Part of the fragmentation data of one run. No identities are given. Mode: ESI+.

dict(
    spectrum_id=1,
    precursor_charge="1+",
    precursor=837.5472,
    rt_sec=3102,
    data={577.6115: 331, 578.6555: 260, 677.6736: 290, 678.7047: 348, 705.7716: 422, 706.7645: 1000, 707.6315: 436, 752.6743: 473, 778.7085: 340, 819.6682: 350}
)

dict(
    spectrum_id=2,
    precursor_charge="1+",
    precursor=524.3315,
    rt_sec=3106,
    data={117.0928: 62, 167.1620: 64, 221.2298: 98, 311.2055: 77, 325.3228: 104, 402.3253: 74, 429.3146: 1000, 505.9164: 168, 506.6921: 619, 507.4915: 268}
)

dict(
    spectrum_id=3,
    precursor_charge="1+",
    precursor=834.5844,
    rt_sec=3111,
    data={184.0002: 118, 660.6285: 76, 674.5941: 42, 675.5911: 698, 676.6223: 60, 702.5991: 127, 703.6021: 451, 704.5845: 1000, 720.5508: 164, 788.6683: 82}
)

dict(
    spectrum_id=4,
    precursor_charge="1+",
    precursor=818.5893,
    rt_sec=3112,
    data={184.1157: 173, 632.6827: 76, 633.7946: 1000, 635.0412: 67, 688.8480: 52, 731.4209: 57, 760.0592: 57, 774.7582: 56, 800.7603: 481, 801.8346: 290}
)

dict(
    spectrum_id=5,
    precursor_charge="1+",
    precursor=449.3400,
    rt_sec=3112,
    data={141.1299: 493, 289.1112: 489, 290.1620: 759, 291.2101: 697, 308.3541: 180, 309.3316: 384, 331.4016: 285, 391.3086: 166, 413.4562: 162, 431.5179: 1000}
)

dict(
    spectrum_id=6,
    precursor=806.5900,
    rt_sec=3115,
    data={153.1000: 18, 184.0735: 1000, 185.0771: 143, 186.0785: 51, 227.8198: 18, 300.0644: 18, 356.1042: 148, 549.8575: 20, 717.6721: 19, 719.4582: 169}
)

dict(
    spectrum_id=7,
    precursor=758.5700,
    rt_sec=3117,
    data={184.0047: 1000, 184.9638: 90, 186.0069: 22, 281.0143: 109, 429.0702: 82, 503.0598: 126, 521.6097: 24, 617.6749: 56, 740.6439: 61, 741.6155: 23}
)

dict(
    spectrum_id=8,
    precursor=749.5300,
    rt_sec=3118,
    data={104.1070: 15, 125.0002: 32, 146.9816: 15, 184.0734: 1000, 185.0772: 214, 186.0781: 103, 566.4923: 29, 690.4807: 11}
)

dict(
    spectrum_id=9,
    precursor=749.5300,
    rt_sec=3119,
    data={184.0223: 1000, 185.0251: 321, 186.2043: 143, 497.3306: 124, 564.6795: 161, 651.7341: 308, 673.5985: 123, 690.6267: 877, 691.7412: 187, 731.7560: 402}
)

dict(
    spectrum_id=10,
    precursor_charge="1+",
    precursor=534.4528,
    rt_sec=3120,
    data={174.0572: 126, 278.0930: 122, 474.4297: 113, 476.4029: 149, 478.5681: 136, 479.3942: 106, 498.3402: 134, 516.4828: 1000, 517.3661: 396, 525.7299: 137}
)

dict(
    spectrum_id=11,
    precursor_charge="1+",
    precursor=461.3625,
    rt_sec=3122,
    data={85.0950: 250, 99.1389: 296, 113.1010: 88, 141.0795: 571, 155.1172: 453, 289.1116: 1000, 303.1635: 995, 307.2119: 284, 321.2345: 260, 443.4521: 75}
)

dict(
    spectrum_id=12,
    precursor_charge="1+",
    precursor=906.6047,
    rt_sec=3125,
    data={287.0126: 1000, 429.2789: 121, 582.7735: 120, 603.5619: 96, 643.8137: 59, 646.7593: 66, 793.6633: 52, 848.5707: 93, 888.7133: 95, 889.7714: 251}
)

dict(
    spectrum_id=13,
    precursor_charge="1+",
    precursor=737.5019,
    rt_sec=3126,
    data={171.1512: 66, 184.0734: 1000, 185.0775: 196, 186.0783: 117, 293.9219: 69, 313.9763: 65, 531.8766: 63, 554.4923: 609, 639.4404: 165, 678.4843: 193}
)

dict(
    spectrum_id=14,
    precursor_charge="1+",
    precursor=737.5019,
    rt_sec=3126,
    data={184.0687: 159, 552.6644: 336, 596.6715: 154, 617.7274: 79, 639.5992: 307, 678.5597: 1000, 679.6277: 631, 718.3959: 100, 719.5078: 227, 720.5194: 132}
)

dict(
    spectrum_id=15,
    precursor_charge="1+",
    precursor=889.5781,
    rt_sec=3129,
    data={287.1185: 107, 607.5363: 290, 627.6722: 134, 628.6074: 135, 629.6595: 1000, 758.7715: 312, 802.6072: 136, 815.6589: 116, 829.7471: 199, 871.5889: 629}
)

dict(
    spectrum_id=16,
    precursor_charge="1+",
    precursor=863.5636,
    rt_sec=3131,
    data={497.4211: 88, 521.6746: 242, 539.4617: 323, 579.4543: 122, 603.6508: 564, 701.6392: 133, 732.7826: 106, 778.8438: 271, 845.7789: 1000, 846.6746: 144}
)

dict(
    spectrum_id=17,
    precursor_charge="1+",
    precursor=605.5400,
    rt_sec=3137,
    data={265.2464: 385, 266.2693: 300, 319.3669: 119, 320.3422: 140, 321.2872: 163, 342.3651: 118, 348.3978: 146, 530.6296: 143, 531.6480: 126, 549.4140: 1000}
)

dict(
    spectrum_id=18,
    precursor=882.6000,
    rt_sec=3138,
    data={577.6687: 415, 603.7847: 221, 623.7002: 250, 716.4395: 209, 762.7598: 168, 795.7430: 263, 824.1604: 238, 864.7346: 1000, 865.5284: 282, 873.8953: 173}
)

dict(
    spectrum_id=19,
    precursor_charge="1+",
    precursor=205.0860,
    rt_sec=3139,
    data={134.1793: 99, 145.0980: 91, 149.0452: 1000, 152.1145: 79, 159.1592: 95, 169.1503: 233, 177.1447: 235, 187.2034: 369, 188.1562: 521, 200.1707: 71}
)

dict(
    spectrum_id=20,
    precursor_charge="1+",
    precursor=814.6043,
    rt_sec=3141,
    data={184.0408: 677, 184.9105: 48, 529.4814: 34, 627.7360: 48, 628.7734: 63, 629.6613: 1000, 673.7864: 47, 755.3108: 28, 756.6024: 57, 796.7996: 149}
)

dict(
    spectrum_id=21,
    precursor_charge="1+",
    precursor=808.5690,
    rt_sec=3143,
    data={184.0253: 265, 622.6181: 164, 635.5439: 163, 649.6139: 366, 650.5649: 1000, 651.5399: 628, 678.5671: 230, 679.5730: 503, 695.5782: 195, 763.7443: 210}
)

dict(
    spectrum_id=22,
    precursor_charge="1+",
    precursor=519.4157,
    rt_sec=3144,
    data={281.1104: 116, 400.3747: 60, 419.4771: 66, 459.4973: 84, 460.4456: 92, 461.3821: 184, 483.5700: 77, 501.5050: 1000, 502.3461: 195, 503.0663: 78}
)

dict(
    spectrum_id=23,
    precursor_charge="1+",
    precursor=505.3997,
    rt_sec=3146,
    data={199.2434: 262, 265.3109: 363, 282.2507: 596, 377.4635: 297, 447.3943: 516, 459.4089: 279, 461.3510: 532, 469.7959: 1000, 488.4385: 935, 497.4898: 826}
)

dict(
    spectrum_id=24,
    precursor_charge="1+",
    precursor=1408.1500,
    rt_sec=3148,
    data={685.7171: 20, 686.7634: 28, 703.6764: 682, 704.6990: 1000, 705.6938: 376, 717.7620: 28, 718.8517: 44, 886.7936: 390, 887.7936: 720, 888.7883: 360}
)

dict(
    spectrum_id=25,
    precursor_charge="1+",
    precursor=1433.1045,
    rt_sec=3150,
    data={685.7372: 29, 703.6588: 604, 717.7074: 27, 730.6087: 793, 744.6936: 87, 854.7579: 15, 886.8798: 17, 913.0706: 61, 913.7310: 1000, 1374.2404: 15}
)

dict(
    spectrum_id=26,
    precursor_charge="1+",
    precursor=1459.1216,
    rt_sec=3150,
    data={703.6925: 533, 717.7705: 33, 756.6910: 906, 757.6740: 20, 770.7429: 94, 880.7676: 18, 886.9365: 19, 939.1987: 135, 939.8141: 1000, 940.4907: 41}
)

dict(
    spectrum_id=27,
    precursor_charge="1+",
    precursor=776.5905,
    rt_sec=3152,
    data={184.0396: 424, 185.0786: 55, 577.6315: 177, 591.6364: 353, 593.6497: 65, 717.6016: 313, 718.6642: 1000, 732.7289: 72, 758.7404: 225, 759.7147: 131}
)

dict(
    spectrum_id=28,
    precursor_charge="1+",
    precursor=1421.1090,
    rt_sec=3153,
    data={685.7578: 23, 703.6810: 553, 717.7440: 50, 718.6667: 791, 719.5607: 16, 732.6953: 90, 821.8245: 18, 886.7783: 21, 901.7184: 1000, 1362.3929: 22}
)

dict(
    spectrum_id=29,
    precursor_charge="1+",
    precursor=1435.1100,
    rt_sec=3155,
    data={703.7224: 486, 704.7379: 565, 705.7225: 209, 730.7251: 549, 731.7164: 689, 732.6833: 383, 745.7263: 96, 913.7719: 631, 914.8020: 1000, 915.7648: 581}
)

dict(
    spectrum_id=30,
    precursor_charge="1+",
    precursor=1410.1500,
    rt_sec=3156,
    data={98.9844: 21, 104.1074: 11, 124.9999: 47, 184.0735: 1000, 185.0772: 226, 186.0779: 101, 187.0814: 16, 1269.7596: 12}
)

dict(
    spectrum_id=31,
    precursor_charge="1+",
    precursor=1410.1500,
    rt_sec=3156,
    data={703.7167: 336, 704.7020: 792, 705.6873: 1000, 706.6765: 663, 707.6769: 190, 886.7438: 114, 887.7749: 357, 888.8193: 700, 889.7936: 631, 890.7582: 244}
)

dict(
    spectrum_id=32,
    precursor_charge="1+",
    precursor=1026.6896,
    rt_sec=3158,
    data={446.2753: 18, 522.6540: 355, 540.5878: 1000, 592.5197: 20, 687.1605: 30, 688.6445: 17, 702.6019: 270, 864.6608: 404, 892.8687: 21, 1008.8726: 223}
)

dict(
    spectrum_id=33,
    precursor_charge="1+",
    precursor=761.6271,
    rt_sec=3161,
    data={97.8667: 27, 106.8910: 33, 184.0733: 1000, 185.0769: 208, 186.0768: 95, 248.8242: 28, 577.5198: 374, 597.4374: 26, 651.8356: 29, 703.5767: 43}
)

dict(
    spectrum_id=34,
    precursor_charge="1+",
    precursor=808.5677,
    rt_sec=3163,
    data={184.0181: 459, 537.4103: 302, 621.5111: 444, 634.6035: 200, 649.5555: 1000, 650.5547: 898, 666.5304: 241, 678.5787: 627, 694.5426: 285, 762.6902: 369}
)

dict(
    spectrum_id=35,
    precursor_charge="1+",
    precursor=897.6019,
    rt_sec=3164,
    data={283.1006: 147, 615.7118: 88, 637.5914: 1000, 638.6330: 61, 780.6179: 60, 838.4006: 46, 839.7533: 71, 844.9453: 32, 879.8660: 121, 880.7595: 54}
)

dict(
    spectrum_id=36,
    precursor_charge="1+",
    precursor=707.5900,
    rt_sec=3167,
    data={184.0734: 1000, 185.0770: 324, 186.0778: 357, 187.0815: 78, 281.9617: 16, 307.0564: 17, 340.3210: 93, 379.0607: 15, 402.1622: 15, 665.7598: 18}
)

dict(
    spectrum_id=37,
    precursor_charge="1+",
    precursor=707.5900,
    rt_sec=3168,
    data={184.0669: 1000, 185.0560: 455, 186.0558: 548, 187.0464: 134, 187.9779: 19, 340.4044: 42, 648.6367: 24, 687.7822: 24, 688.7897: 79, 689.6941: 194}
)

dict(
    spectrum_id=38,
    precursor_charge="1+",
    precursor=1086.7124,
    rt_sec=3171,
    data={582.6680: 135, 600.6117: 1000, 703.7168: 577, 704.5859: 151, 735.0110: 153, 735.6317: 155, 762.7814: 337, 827.4329: 370, 924.7626: 414, 1068.9939: 319}
)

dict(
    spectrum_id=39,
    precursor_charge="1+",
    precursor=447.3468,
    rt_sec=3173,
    data={85.1197: 159, 99.1191: 174, 141.0970: 639, 149.0311: 49, 287.9824: 24, 289.1255: 1000, 307.2255: 322, 429.4939: 19, 430.4406: 14, 431.1910: 53}
)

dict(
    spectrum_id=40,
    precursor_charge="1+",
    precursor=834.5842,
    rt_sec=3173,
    data={184.0413: 160, 647.5753: 177, 660.5889: 125, 674.5955: 123, 675.5861: 1000, 676.5529: 419, 703.6079: 203, 704.5865: 397, 720.5576: 170, 788.7218: 176}
)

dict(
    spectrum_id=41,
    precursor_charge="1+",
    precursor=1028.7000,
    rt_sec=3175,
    data={524.8193: 134, 540.7956: 392, 541.7833: 979, 542.7610: 1000, 703.5122: 533, 704.8011: 347, 864.9537: 188, 865.7902: 277, 866.8192: 913, 1010.8931: 325}
)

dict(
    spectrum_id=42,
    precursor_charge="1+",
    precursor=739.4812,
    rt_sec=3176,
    data={184.1234: 79, 371.2991: 135, 598.0413: 74, 598.6691: 1000, 641.7886: 50, 647.6694: 93, 680.6895: 191, 681.5337: 37, 721.6261: 132, 722.5757: 408}
)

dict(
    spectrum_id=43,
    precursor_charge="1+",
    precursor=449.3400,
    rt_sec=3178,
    data={99.1349: 184, 142.1218: 526, 289.1879: 420, 290.2096: 791, 291.1570: 839, 308.2355: 549, 309.2780: 380, 413.4293: 121, 431.4060: 1000, 432.3792: 221}
)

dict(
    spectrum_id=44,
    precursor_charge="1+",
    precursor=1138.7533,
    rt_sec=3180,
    data={563.3127: 239, 619.3792: 317, 675.4492: 479, 729.3669: 874, 731.6067: 661, 785.3706: 1000, 787.5983: 203, 841.3845: 912, 843.7926: 138, 897.5287: 542}
)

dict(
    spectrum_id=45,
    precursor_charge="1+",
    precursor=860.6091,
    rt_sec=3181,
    data={258.0442: 512, 603.6606: 901, 675.7693: 155, 701.5785: 1000, 702.6226: 168, 729.6488: 253, 730.6615: 665, 746.7018: 180, 759.4437: 254, 842.8762: 180}
)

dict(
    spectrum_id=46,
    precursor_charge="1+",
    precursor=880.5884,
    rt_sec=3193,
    data={609.6551: 230, 765.7914: 223, 793.6453: 134, 809.7598: 143, 822.5707: 191, 844.8555: 121, 845.6918: 104, 862.0236: 117, 862.7900: 1000, 863.7052: 250}
)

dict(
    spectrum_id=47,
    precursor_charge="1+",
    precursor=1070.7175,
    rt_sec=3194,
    data={184.0728: 155, 274.0632: 58, 280.1485: 62, 287.0274: 56, 301.1539: 58, 340.8724: 68, 493.2002: 82, 498.3377: 1000, 566.5511: 114, 918.1359: 57}
)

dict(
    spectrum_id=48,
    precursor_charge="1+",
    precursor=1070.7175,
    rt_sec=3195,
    data={498.3988: 125, 548.6953: 13, 566.6255: 127, 584.6863: 1000, 746.7505: 242, 908.1229: 64, 908.7927: 312, 1011.1194: 10, 1052.2540: 12, 1052.8953: 68}
)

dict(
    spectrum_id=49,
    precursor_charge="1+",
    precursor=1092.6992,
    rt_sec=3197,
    data={930.8447: 1000, 931.8312: 556}
)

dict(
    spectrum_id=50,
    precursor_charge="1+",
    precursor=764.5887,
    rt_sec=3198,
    data={184.0157: 212, 185.0873: 40, 577.5486: 174, 578.7405: 194, 579.6224: 1000, 603.6376: 47, 623.5664: 585, 705.6221: 40, 706.6338: 388, 746.7549: 120}
)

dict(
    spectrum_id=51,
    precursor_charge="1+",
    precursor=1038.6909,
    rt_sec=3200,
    data={534.7057: 364, 552.5540: 39, 696.7455: 81, 714.6707: 40, 756.7672: 57, 800.7026: 40, 836.0538: 37, 876.5687: 87, 918.7065: 35, 1020.8524: 1000}
)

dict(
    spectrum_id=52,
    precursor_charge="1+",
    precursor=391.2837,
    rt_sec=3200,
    data={113.0927: 317, 149.0466: 917, 167.0253: 182, 251.1522: 11, 261.0802: 168, 279.1628: 1000, 279.9690: 11, 317.3682: 15, 373.3742: 91}
)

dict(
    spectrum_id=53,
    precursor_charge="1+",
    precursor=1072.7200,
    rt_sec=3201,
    data={568.7810: 159, 584.6213: 679, 585.6642: 989, 586.6506: 1000, 747.6736: 235, 748.7418: 323, 908.8772: 170, 909.9867: 365, 910.8038: 886, 1054.8866: 342}
)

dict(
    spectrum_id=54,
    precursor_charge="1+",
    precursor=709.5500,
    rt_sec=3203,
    data={184.0417: 1000, 185.0303: 383, 186.0235: 242, 187.0773: 29, 650.6614: 22, 691.7186: 21}
)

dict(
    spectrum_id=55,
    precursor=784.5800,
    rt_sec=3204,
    data={184.0289: 1000, 184.9923: 145, 207.9810: 46, 262.0269: 44, 577.6145: 60, 643.6887: 51, 697.5730: 46, 725.6621: 57, 726.7495: 44, 766.8048: 58}
)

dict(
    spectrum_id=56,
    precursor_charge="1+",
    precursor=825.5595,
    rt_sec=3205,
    data={120.9662: 1000, 184.0735: 855, 339.2898: 647, 340.2932: 597, 367.3212: 658, 368.3245: 712, 459.2483: 562, 460.2521: 554, 487.2802: 458, 488.2832: 513}
)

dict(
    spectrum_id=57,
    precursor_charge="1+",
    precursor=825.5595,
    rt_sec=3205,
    data={184.0125: 54, 339.3428: 81, 367.4382: 45, 368.3966: 58, 459.3040: 861, 460.3119: 840, 487.3340: 886, 488.3368: 1000, 641.6886: 190, 808.6786: 303}
)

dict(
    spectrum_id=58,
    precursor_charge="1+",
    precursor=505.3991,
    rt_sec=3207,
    data={223.2416: 53, 251.3054: 57, 281.3401: 51, 283.2340: 54, 388.4346: 78, 445.3477: 78, 449.3594: 70, 470.9445: 57, 487.4991: 1000, 488.4204: 255}
)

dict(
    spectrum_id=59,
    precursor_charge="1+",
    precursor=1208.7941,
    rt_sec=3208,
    data={671.5084: 192, 675.4977: 152, 727.5510: 384, 731.6414: 222, 783.6564: 496, 837.5939: 224, 893.5946: 1000, 949.5249: 968, 1005.5905: 257, 1191.1281: 228}
)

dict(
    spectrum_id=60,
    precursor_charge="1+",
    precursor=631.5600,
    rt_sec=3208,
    data={267.1626: 260, 271.3187: 263, 341.3591: 430, 342.3898: 473, 343.3677: 326, 345.3639: 397, 346.3038: 710, 347.3983: 636, 557.7272: 292, 613.7276: 1000}
)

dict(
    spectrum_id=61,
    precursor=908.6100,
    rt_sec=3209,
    data={287.0790: 62, 566.5824: 55, 584.6233: 1000, 603.5943: 55, 649.7085: 118, 746.6328: 118, 827.3230: 36, 873.7555: 38, 890.6826: 198, 891.8070: 50}
)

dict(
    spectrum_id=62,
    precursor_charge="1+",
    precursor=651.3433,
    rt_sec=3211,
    data={184.0557: 21, 277.3221: 74, 295.2897: 617, 322.0467: 291, 591.6193: 13, 594.6926: 12, 595.4102: 22, 615.5436: 13, 632.5422: 65, 634.2606: 1000}
)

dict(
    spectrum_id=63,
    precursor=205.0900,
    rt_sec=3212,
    data={93.0335: 438, 108.9409: 348, 121.1008: 628, 135.1174: 598, 188.1634: 1000}
)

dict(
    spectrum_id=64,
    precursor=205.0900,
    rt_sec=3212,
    data={119.1249: 125, 123.1260: 140, 143.1775: 163, 147.1714: 208, 149.0708: 1000, 177.1408: 179, 187.2314: 924, 188.1917: 185, 196.1167: 215, 203.0866: 157}
)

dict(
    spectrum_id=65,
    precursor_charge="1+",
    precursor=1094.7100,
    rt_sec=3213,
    data={347.0948: 14, 365.1053: 18, 509.1472: 19, 527.1578: 33, 528.1608: 23, 769.5985: 27, 930.6505: 102, 931.6529: 667, 932.6555: 387, 1094.7086: 1000}
)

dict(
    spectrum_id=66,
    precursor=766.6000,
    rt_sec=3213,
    data={124.9998: 15, 146.9819: 254, 184.0735: 1000, 185.0772: 42, 206.0189: 26, 238.0833: 13, 561.4872: 102, 583.4694: 307, 625.5126: 19, 707.4623: 206}
)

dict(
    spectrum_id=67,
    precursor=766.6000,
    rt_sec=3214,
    data={184.0845: 138, 483.5289: 27, 583.5822: 178, 608.5889: 27, 625.6478: 127, 681.6079: 30, 707.5969: 1000, 708.6293: 116, 748.7963: 90, 749.6738: 73}
)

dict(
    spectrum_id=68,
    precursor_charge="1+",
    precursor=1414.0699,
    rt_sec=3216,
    data={706.6703: 843, 707.6759: 1000, 708.6852: 403, 720.7057: 88, 721.6946: 168, 722.6923: 60, 889.7822: 44, 890.7791: 63, 891.7654: 35, 1355.2527: 44}
)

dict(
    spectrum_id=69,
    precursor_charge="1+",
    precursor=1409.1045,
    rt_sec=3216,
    data={685.7358: 22, 703.6386: 600, 704.4584: 26, 706.6211: 764, 707.5306: 27, 717.7207: 25, 720.6504: 77, 886.8662: 21, 888.6061: 40, 889.7419: 1000}
)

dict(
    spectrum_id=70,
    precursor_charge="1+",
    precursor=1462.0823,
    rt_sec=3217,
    data={706.6488: 812, 720.6779: 127, 730.6667: 68, 731.6399: 45, 732.6381: 54, 756.6635: 1000, 770.7076: 132, 889.7162: 43, 939.8115: 73, 1403.0858: 55}
)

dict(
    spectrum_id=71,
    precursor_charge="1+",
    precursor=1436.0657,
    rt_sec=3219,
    data={706.6345: 993, 720.6687: 144, 729.7137: 84, 730.6483: 1000, 732.6586: 44, 744.6774: 133, 889.6840: 130, 913.7329: 74, 915.7975: 51, 1377.2787: 68}
)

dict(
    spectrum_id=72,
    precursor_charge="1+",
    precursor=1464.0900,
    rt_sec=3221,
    data={706.6791: 817, 707.6716: 795, 708.6666: 242, 720.7188: 97, 721.7590: 130, 756.7322: 834, 757.7179: 1000, 758.6901: 475, 770.7397: 117, 771.7291: 137}
)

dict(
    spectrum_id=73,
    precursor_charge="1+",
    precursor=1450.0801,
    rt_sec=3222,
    data={706.6276: 770, 718.7465: 30, 720.6617: 124, 732.7072: 27, 744.6442: 1000, 745.7182: 34, 758.7241: 120, 889.7980: 35, 927.8654: 67, 1391.3185: 56}
)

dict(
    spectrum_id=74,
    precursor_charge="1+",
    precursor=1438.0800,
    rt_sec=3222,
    data={706.6809: 1000, 707.6917: 341, 708.6653: 100, 720.6832: 128, 730.6511: 245, 731.6995: 388, 732.7014: 969, 746.7130: 142, 915.8481: 68, 1379.2561: 78}
)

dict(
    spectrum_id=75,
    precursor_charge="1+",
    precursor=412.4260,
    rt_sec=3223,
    data={171.0061: 98, 184.0729: 129, 189.0157: 308, 300.3269: 254, 301.1413: 1000, 326.3413: 117, 366.4094: 617, 370.3703: 201, 394.4053: 361, 412.4206: 571}
)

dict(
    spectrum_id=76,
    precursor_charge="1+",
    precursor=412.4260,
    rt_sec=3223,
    data={281.1894: 59, 301.2531: 386, 313.2465: 59, 352.4012: 99, 366.4008: 236, 370.4106: 381, 377.3580: 86, 394.4124: 1000, 395.3541: 470, 404.2514: 53}
)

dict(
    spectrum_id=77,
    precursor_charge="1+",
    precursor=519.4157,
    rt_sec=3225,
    data={151.1075: 50, 207.1923: 42, 279.2526: 41, 297.2948: 40, 407.4366: 75, 461.5031: 83, 477.2782: 42, 501.5385: 1000, 502.5685: 99, 503.2525: 64}
)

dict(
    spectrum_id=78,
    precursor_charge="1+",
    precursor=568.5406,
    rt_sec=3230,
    data={91.0384: 676, 91.0540: 822, 101.9365: 684, 106.8945: 918, 184.0749: 924, 237.7465: 916, 264.2706: 1000, 265.8721: 718, 271.2421: 782, 479.2842: 701}
)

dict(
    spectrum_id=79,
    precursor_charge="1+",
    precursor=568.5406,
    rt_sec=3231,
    data={284.3370: 70, 300.3065: 151, 438.3789: 75, 492.5451: 121, 508.4498: 166, 510.5010: 622, 532.2839: 92, 549.7913: 525, 550.6044: 1000, 551.5854: 764}
)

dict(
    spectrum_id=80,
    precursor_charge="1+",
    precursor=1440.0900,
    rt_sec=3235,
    data={706.6547: 733, 707.6484: 866, 708.6254: 256, 721.7411: 122, 732.6791: 727, 733.6632: 1000, 734.6424: 308, 746.7928: 99, 747.6808: 137, 916.6959: 100}
)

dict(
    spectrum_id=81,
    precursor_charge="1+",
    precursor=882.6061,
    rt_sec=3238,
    data={450.5222: 224, 478.6709: 215, 586.2067: 211, 622.6699: 219, 744.7382: 279, 796.6025: 211, 824.7526: 385, 846.9081: 470, 864.0012: 213, 865.0176: 1000}
)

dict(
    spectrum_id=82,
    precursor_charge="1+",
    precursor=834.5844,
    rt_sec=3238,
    data={184.0323: 400, 563.4766: 433, 633.5799: 238, 647.5833: 1000, 674.5874: 141, 675.6094: 901, 676.6056: 879, 692.5406: 342, 704.6278: 289, 788.7289: 407}
)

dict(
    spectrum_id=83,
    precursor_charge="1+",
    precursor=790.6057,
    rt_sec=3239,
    data={97.1010: 73, 184.0733: 1000, 185.0768: 111, 186.0788: 56, 247.0862: 47, 295.7668: 47, 343.8535: 49, 493.2879: 53, 523.1732: 47, 605.5470: 382}
)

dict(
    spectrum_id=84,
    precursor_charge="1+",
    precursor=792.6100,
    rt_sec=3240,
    data={146.9815: 215, 184.0734: 1000, 185.0768: 115, 378.1235: 41, 390.1435: 39, 513.4577: 39, 587.5077: 90, 591.2260: 49, 609.4844: 149, 658.2024: 39}
)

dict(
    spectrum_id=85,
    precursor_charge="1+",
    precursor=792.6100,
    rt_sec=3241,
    data={493.5990: 310, 509.5467: 598, 605.6564: 337, 607.6351: 470, 616.4872: 433, 634.5665: 475, 651.7097: 247, 733.5608: 1000, 758.7372: 300, 774.7474: 280}
)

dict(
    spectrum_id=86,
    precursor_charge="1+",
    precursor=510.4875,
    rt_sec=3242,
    data={183.9494: 44, 450.5276: 26, 452.4826: 26, 455.3843: 18, 474.4861: 36, 475.5202: 20, 478.4858: 14, 480.5083: 11, 482.7064: 11, 492.6014: 1000}
)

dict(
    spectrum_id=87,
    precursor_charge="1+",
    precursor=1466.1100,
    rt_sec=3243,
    data={732.7257: 929, 733.7010: 1000, 734.6779: 298, 746.7307: 131, 747.7288: 171, 748.7137: 43, 915.7451: 47, 916.7384: 65, 1406.2963: 46, 1407.2802: 24}
)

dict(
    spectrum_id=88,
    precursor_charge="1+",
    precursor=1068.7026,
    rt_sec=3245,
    data={466.3885: 41, 564.6427: 166, 582.6725: 132, 693.3771: 35, 694.4865: 70, 888.8226: 83, 906.7690: 159, 956.9717: 35, 1008.7701: 38, 1050.8025: 1000}
)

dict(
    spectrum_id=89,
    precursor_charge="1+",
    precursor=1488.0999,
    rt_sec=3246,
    data={732.6838: 904, 733.7507: 433, 746.7397: 123, 747.7252: 105, 756.6797: 1000, 757.6876: 545, 770.7986: 127, 771.7494: 93, 782.7557: 109, 783.7688: 73}
)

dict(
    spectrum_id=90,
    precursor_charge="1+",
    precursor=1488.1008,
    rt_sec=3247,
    data={706.6461: 65, 732.6528: 850, 746.7208: 137, 756.6356: 1000, 757.7347: 40, 770.8018: 119, 782.7814: 92, 915.7722: 46, 965.7675: 26, 1429.2404: 64}
)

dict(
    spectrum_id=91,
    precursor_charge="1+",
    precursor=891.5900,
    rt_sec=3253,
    data={548.6173: 100, 630.7806: 105, 631.7679: 466, 732.7775: 69, 759.6979: 104, 760.6917: 1000, 833.7618: 187, 846.8278: 88, 873.4606: 163, 874.2709: 131}
)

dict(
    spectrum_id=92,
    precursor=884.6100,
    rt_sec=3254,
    data={356.2200: 118, 654.1496: 128, 659.2110: 109, 759.0576: 100, 808.8037: 177, 824.7510: 127, 826.8856: 285, 848.8010: 188, 866.6493: 1000, 867.8276: 153}
)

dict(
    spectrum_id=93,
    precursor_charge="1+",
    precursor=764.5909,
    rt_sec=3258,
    data={184.0718: 139, 578.6303: 47, 579.7378: 361, 623.5898: 1000, 645.6559: 49, 666.7064: 30, 705.6283: 48, 706.6882: 404, 729.6827: 31, 746.5417: 126}
)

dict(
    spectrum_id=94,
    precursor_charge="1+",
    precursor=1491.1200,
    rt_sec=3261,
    data={732.6827: 935, 733.6669: 473, 746.8310: 139, 747.7001: 68, 757.8107: 84, 758.7027: 1000, 759.6794: 529, 772.7985: 140, 773.6965: 69, 1431.2609: 52}
)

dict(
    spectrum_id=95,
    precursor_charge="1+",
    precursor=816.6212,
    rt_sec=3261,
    data={184.0354: 161, 561.7665: 27, 603.7953: 33, 629.6667: 79, 630.6810: 123, 631.6863: 1000, 632.4985: 31, 758.7407: 71, 798.8451: 109, 799.8304: 54}
)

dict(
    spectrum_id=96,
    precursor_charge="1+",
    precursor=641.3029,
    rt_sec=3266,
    data={249.2549: 19, 267.2196: 519, 267.9193: 27, 340.0374: 213, 622.0308: 22, 622.8755: 49, 624.2598: 1000, 624.9974: 28}
)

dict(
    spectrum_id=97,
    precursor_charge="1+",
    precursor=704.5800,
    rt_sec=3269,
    data={184.0901: 1000, 185.0567: 129, 685.7652: 33, 686.7092: 125}
)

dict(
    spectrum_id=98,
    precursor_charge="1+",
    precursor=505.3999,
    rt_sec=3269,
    data={221.1358: 189, 265.2776: 213, 370.3986: 124, 373.3877: 166, 446.0288: 317, 447.2866: 120, 469.2412: 141, 475.5525: 285, 487.5166: 1000, 488.4533: 205}
)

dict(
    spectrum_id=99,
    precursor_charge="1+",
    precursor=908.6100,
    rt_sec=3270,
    data={286.9864: 62, 481.5770: 38, 566.5959: 37, 584.6403: 1000, 732.6781: 67, 746.6636: 121, 848.7051: 81, 850.2250: 38, 890.8591: 92, 891.7853: 101}
)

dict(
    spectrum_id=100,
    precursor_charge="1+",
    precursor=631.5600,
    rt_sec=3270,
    data={265.3054: 73, 271.3331: 33, 272.2414: 68, 273.2671: 47, 293.3389: 102, 341.3544: 516, 342.3463: 1000, 343.3389: 647, 557.6089: 59, 613.6800: 50}
)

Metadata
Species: Homo sapiens
Mass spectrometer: LTQ Orbitrap Velos
Study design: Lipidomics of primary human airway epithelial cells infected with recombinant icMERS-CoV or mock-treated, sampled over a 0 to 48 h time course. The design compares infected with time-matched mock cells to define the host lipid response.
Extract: MPLEx chloroform/methanol, lipid phase
Treatment: icMERS-CoV infection
Material: primary human airway epithelial cells
Time: 12 h
Method: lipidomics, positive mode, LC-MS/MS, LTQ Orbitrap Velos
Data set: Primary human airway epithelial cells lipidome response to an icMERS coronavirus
